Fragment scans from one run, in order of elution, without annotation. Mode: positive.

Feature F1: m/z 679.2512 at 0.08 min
{"peak_list": {"337.104": 50, "338.107": 11, "365.135": 100, "366.139": 22, "367.142": 3, "391.083": 1}}

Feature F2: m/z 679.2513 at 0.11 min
{"peak_list": {"243.098": 2, "337.104": 48, "338.107": 11, "339.112": 1, "365.135": 100, "366.138": 21, "367.140": 3, "391.087": 3}}

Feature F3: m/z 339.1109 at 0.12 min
{"peak_list": {"105.035": 35, "149.015": 4, "149.058": 5, "163.075": 32, "167.025": 3, "197.015": 5, "212.984": 3, "337.049": 3, "337.103": 100, "339.108": 5}}

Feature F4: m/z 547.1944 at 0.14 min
{"peak_list": {"233.078": 17, "234.083": 2, "337.104": 100, "338.107": 22, "339.110": 1}}

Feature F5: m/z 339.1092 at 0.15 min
{"peak_list": {"105.033": 32, "149.011": 5, "163.076": 22, "197.014": 3, "215.024": 6, "337.104": 100, "339.110": 5}}

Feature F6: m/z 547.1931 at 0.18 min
{"peak_list": {"233.077": 14, "234.080": 2, "337.104": 100, "338.107": 18, "339.111": 3}}

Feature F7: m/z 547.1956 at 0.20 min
{"peak_list": {"149.056": 1, "233.078": 15, "234.082": 2, "337.104": 100, "338.107": 17, "339.112": 3}}

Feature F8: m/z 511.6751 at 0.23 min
{"peak_list": {"126.055": 4, "138.055": 28, "139.058": 3, "144.065": 3, "161.028": 2, "168.065": 9, "185.038": 2, "186.076": 6, "187.044": 3, "203.047": 3, "204.087": 10, "215.039": 2, "245.050": 10, "246.053": 2, "247.050": 2, "263.061": 14, "264.063": 4, "265.059": 3, "286.076": 2, "305.073": 8, "306.075": 2, "331.099": 3, "347.094": 5, "365.105": 100, "366.109": 14, "367.111": 3, "383.102": 2, "388.107": 2}}

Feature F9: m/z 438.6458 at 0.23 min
{"peak_list": {"126.055": 25, "138.055": 100, "139.058": 8, "143.019": 10, "144.066": 18, "161.029": 16, "168.066": 22, "169.035": 9, "173.027": 7, "185.028": 9, "186.075": 23, "187.045": 17, "197.029": 6, "203.039": 10, "204.085": 22, "215.039": 8, "227.038": 6, "244.066": 7, "245.050": 58, "246.052": 12, "247.050": 10, "262.075": 8, "263.061": 47, "264.064": 12, "265.062": 8, "286.077": 9, "305.072": 17, "383.104": 8}}

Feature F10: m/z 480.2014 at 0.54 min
{"peak_list": {"103.057": 2, "107.051": 2, "120.080": 100, "121.084": 9, "131.048": 4, "149.059": 15, "150.060": 2, "166.086": 98, "167.088": 14, "337.104": 5, "407.057": 1}}

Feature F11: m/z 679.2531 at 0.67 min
{"peak_list": {"149.062": 1, "243.100": 1, "337.104": 58, "338.109": 13, "339.109": 1, "365.136": 100, "366.140": 22, "367.141": 3}}

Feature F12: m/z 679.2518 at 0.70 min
{"peak_list": {"337.104": 59, "338.107": 10, "365.135": 100, "366.139": 24, "367.144": 3}}

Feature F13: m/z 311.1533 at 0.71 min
{"peak_list": {"105.034": 42, "122.071": 8, "123.080": 11, "124.086": 4, "131.001": 2, "144.049": 3, "149.060": 100, "172.080": 2, "191.058": 2, "195.123": 4, "207.052": 2, "209.069": 2, "215.022": 3, "237.061": 2, "238.102": 7, "244.084": 2, "309.168": 2, "311.153": 4}}

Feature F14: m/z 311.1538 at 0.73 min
{"peak_list": {"81.046": 3, "105.033": 43, "122.071": 8, "123.078": 13, "124.085": 4, "144.050": 7, "149.060": 100, "188.073": 2, "189.042": 2, "191.035": 2, "191.058": 4, "197.013": 2, "209.071": 3, "215.021": 3, "219.051": 2, "238.101": 5, "239.103": 3, "276.122": 2, "295.086": 2, "311.156": 4}}

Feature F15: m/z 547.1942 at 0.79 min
{"peak_list": {"138.054": 1, "149.059": 2, "204.085": 1, "233.078": 15, "234.080": 2, "337.105": 100, "338.057": 1, "338.107": 21, "339.111": 3}}

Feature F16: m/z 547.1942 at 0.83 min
{"peak_list": {"105.034": 1, "138.056": 2, "204.087": 2, "233.078": 19, "234.082": 2, "337.105": 100, "338.108": 19, "339.109": 3}}

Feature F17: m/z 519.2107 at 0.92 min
{"peak_list": {"132.080": 2, "144.080": 3, "146.060": 13, "147.063": 2, "159.092": 3, "170.061": 1, "188.070": 100, "189.073": 15, "190.076": 2, "205.097": 22, "206.097": 3, "337.106": 4}}

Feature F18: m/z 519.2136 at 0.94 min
{"peak_list": {"118.063": 1, "132.079": 2, "144.081": 3, "146.060": 13, "147.064": 2, "149.059": 1, "159.092": 5, "170.058": 1, "188.021": 1, "188.070": 100, "189.073": 17, "190.075": 1, "205.096": 25, "206.101": 4, "337.107": 3}}

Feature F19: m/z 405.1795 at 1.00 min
{"peak_list": {"125.097": 3, "149.060": 4, "163.074": 4, "181.054": 9, "188.065": 5, "199.065": 46, "217.074": 100, "218.078": 10, "227.061": 11, "235.085": 33, "236.089": 5, "245.069": 80, "246.076": 7, "263.080": 46, "264.085": 3, "341.165": 5, "359.171": 5, "360.177": 3}}

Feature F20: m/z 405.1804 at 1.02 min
{"peak_list": {"105.034": 6, "143.107": 4, "149.059": 9, "181.053": 4, "188.072": 5, "199.064": 24, "200.067": 4, "215.020": 5, "217.075": 100, "218.079": 7, "227.060": 10, "233.076": 3, "235.085": 31, "236.087": 4, "245.070": 65, "246.075": 10, "263.080": 40, "341.167": 7}}

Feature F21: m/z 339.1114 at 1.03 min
{"peak_list": {"95.050": 3, "105.034": 43, "121.065": 7, "146.060": 4, "148.113": 3, "149.057": 11, "163.074": 16, "171.086": 5, "179.001": 3, "183.097": 32, "188.071": 5, "197.010": 8, "215.023": 13, "217.074": 21, "218.081": 3, "235.084": 4, "245.072": 8, "248.088": 6, "257.098": 6, "263.078": 4, "267.053": 5, "285.063": 11, "337.105": 100, "339.114": 5}}

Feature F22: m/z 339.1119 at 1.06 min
{"peak_list": {"77.042": 4, "81.073": 3, "105.034": 33, "121.064": 4, "146.062": 4, "149.063": 3, "163.076": 26, "178.999": 4, "181.082": 8, "183.098": 15, "197.012": 7, "199.065": 4, "215.022": 7, "217.071": 15, "235.082": 4, "245.070": 6, "267.056": 4, "285.067": 8, "337.105": 100, "337.206": 6}}

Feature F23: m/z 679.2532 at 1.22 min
{"peak_list": {"337.106": 51, "338.108": 11, "339.113": 1, "365.137": 100, "366.138": 21, "367.143": 2, "391.087": 1}}

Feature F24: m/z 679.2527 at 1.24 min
{"peak_list": {"337.105": 49, "338.107": 11, "339.114": 1, "365.136": 100, "366.141": 25, "367.144": 3, "391.082": 1}}

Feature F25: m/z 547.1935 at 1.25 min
{"peak_list": {"233.078": 13, "234.084": 2, "337.105": 100, "338.107": 20, "339.110": 3}}

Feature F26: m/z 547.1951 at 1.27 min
{"peak_list": {"233.079": 13, "234.083": 2, "337.105": 100, "338.108": 22, "339.114": 4, "407.053": 2}}

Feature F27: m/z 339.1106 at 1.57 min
{"peak_list": {"105.034": 34, "149.015": 4, "149.061": 3, "163.075": 26, "337.104": 100, "339.113": 6}}

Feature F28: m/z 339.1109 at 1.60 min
{"peak_list": {"105.034": 38, "121.066": 4, "163.076": 37, "233.074": 4, "337.105": 100, "339.109": 8}}

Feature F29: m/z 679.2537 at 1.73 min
{"peak_list": {"337.106": 54, "338.108": 13, "339.111": 1, "365.137": 100, "366.141": 22, "367.145": 3, "391.091": 1}}

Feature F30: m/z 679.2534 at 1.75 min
{"peak_list": {"243.101": 2, "337.106": 51, "338.066": 1, "338.107": 10, "339.109": 1, "365.137": 100, "366.141": 23, "367.143": 3, "391.087": 1}}

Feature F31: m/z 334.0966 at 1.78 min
{"peak_list": {"105.034": 30, "106.037": 3, "149.060": 100, "150.064": 10, "151.065": 1, "197.012": 2, "215.024": 4}}

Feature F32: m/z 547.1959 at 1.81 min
{"peak_list": {"149.059": 2, "233.079": 11, "234.081": 2, "337.105": 100, "338.109": 21, "339.112": 3, "365.140": 1}}

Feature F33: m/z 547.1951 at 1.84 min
{"peak_list": {"233.079": 12, "234.080": 2, "337.105": 100, "338.109": 24, "339.112": 2}}

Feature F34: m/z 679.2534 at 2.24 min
{"peak_list": {"337.049": 2, "337.105": 52, "338.108": 11, "339.107": 2, "365.057": 1, "365.137": 100, "366.140": 21, "367.141": 3, "391.086": 1}}

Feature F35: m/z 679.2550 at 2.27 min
{"peak_list": {"243.097": 1, "337.105": 56, "338.109": 11, "339.106": 1, "365.057": 3, "365.137": 100, "366.141": 24, "367.146": 3, "391.086": 2}}

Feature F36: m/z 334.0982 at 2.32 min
{"peak_list": {"95.049": 2, "105.034": 33, "106.038": 2, "149.060": 100, "150.064": 12, "167.072": 1, "197.012": 2, "215.024": 2}}

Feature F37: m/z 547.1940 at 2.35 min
{"peak_list": {"149.060": 1, "233.079": 14, "234.080": 2, "285.067": 1, "337.026": 1, "337.105": 100, "338.109": 21, "339.109": 3}}

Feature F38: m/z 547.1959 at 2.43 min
{"peak_list": {"231.112": 1, "233.079": 16, "234.083": 2, "337.043": 2, "337.105": 100, "338.109": 21, "339.112": 2}}

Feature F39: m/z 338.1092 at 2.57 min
{"peak_list": {"105.034": 20, "121.066": 78, "122.067": 27, "163.076": 20, "201.103": 26, "215.026": 19, "219.113": 14, "285.071": 23, "338.108": 100}}

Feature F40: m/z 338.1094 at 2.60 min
{"peak_list": {"93.072": 8, "99.058": 9, "103.054": 14, "105.035": 23, "121.066": 100, "149.010": 10, "149.060": 10, "201.104": 39, "219.113": 30, "220.117": 8, "338.109": 55}}

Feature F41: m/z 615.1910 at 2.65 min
{"peak_list": {"301.074": 12, "302.077": 2, "337.106": 100, "338.109": 19, "339.112": 3}}

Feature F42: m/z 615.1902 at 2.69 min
{"peak_list": {"149.061": 1, "301.073": 13, "302.079": 1, "336.974": 1, "337.106": 100, "338.110": 22, "339.111": 4, "371.082": 1}}

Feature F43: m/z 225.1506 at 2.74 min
{"peak_list": {"95.062": 6, "96.070": 15, "105.034": 22, "109.056": 5, "109.078": 16, "110.081": 5, "121.067": 5, "123.093": 5, "150.986": 4, "179.153": 28, "180.159": 6, "197.012": 9, "207.150": 100, "208.154": 12, "215.024": 9}}

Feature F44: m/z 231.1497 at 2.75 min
{"peak_list": {"70.068": 5, "77.041": 3, "91.056": 12, "93.071": 14, "95.050": 9, "95.086": 2, "98.976": 3, "103.055": 27, "104.059": 2, "105.044": 13, "105.070": 2, "111.092": 53, "112.098": 2, "121.065": 100, "122.067": 8, "150.064": 2, "197.011": 5, "215.020": 6, "231.150": 20}}

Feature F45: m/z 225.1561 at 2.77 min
{"peak_list": {"77.039": 4, "91.057": 3, "95.062": 12, "96.070": 24, "105.034": 17, "109.076": 13, "110.085": 4, "121.064": 7, "135.090": 6, "137.110": 3, "139.124": 6, "149.061": 4, "160.988": 4, "165.138": 5, "178.999": 4, "179.154": 31, "197.013": 6, "207.150": 100, "208.152": 7, "209.160": 4, "215.024": 7}}

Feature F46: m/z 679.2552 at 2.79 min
{"peak_list": {"243.098": 1, "337.107": 49, "338.108": 9, "339.113": 2, "365.137": 100, "366.139": 19, "367.145": 2}}

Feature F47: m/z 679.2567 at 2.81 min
{"peak_list": {"337.106": 47, "338.110": 10, "339.119": 1, "365.137": 100, "366.141": 22, "367.146": 3}}

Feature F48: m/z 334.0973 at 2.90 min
{"peak_list": {"95.050": 1, "105.034": 29, "106.037": 2, "121.066": 2, "149.060": 100, "150.064": 9, "197.013": 2, "215.023": 2}}

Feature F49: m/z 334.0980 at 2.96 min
{"peak_list": {"95.050": 2, "105.034": 25, "106.037": 2, "121.062": 2, "149.060": 100, "150.063": 10, "151.066": 2, "168.102": 1, "179.002": 1, "197.012": 2, "215.024": 3}}

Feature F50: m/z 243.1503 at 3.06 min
{"peak_list": {"79.057": 5, "105.073": 8, "107.075": 17, "121.073": 27, "122.063": 5, "122.085": 11, "123.091": 11, "124.114": 5, "135.092": 35, "136.101": 38, "137.101": 5, "217.076": 8, "243.151": 100}}

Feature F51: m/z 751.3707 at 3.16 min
{"peak_list": {"126.055": 19, "138.055": 100, "139.059": 6, "144.067": 9, "168.066": 75, "169.069": 6, "171.113": 5, "181.098": 4, "186.076": 28, "187.078": 5, "199.111": 7, "199.179": 4, "204.087": 66, "205.094": 6, "227.178": 6, "294.183": 10, "295.182": 5, "312.193": 6, "347.192": 6, "366.141": 49, "367.146": 10, "425.275": 4, "426.234": 8, "427.236": 5, "520.350": 4, "527.285": 6, "545.295": 77, "546.299": 24}}

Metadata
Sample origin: Homo sapiens
Mass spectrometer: maXis
Preparation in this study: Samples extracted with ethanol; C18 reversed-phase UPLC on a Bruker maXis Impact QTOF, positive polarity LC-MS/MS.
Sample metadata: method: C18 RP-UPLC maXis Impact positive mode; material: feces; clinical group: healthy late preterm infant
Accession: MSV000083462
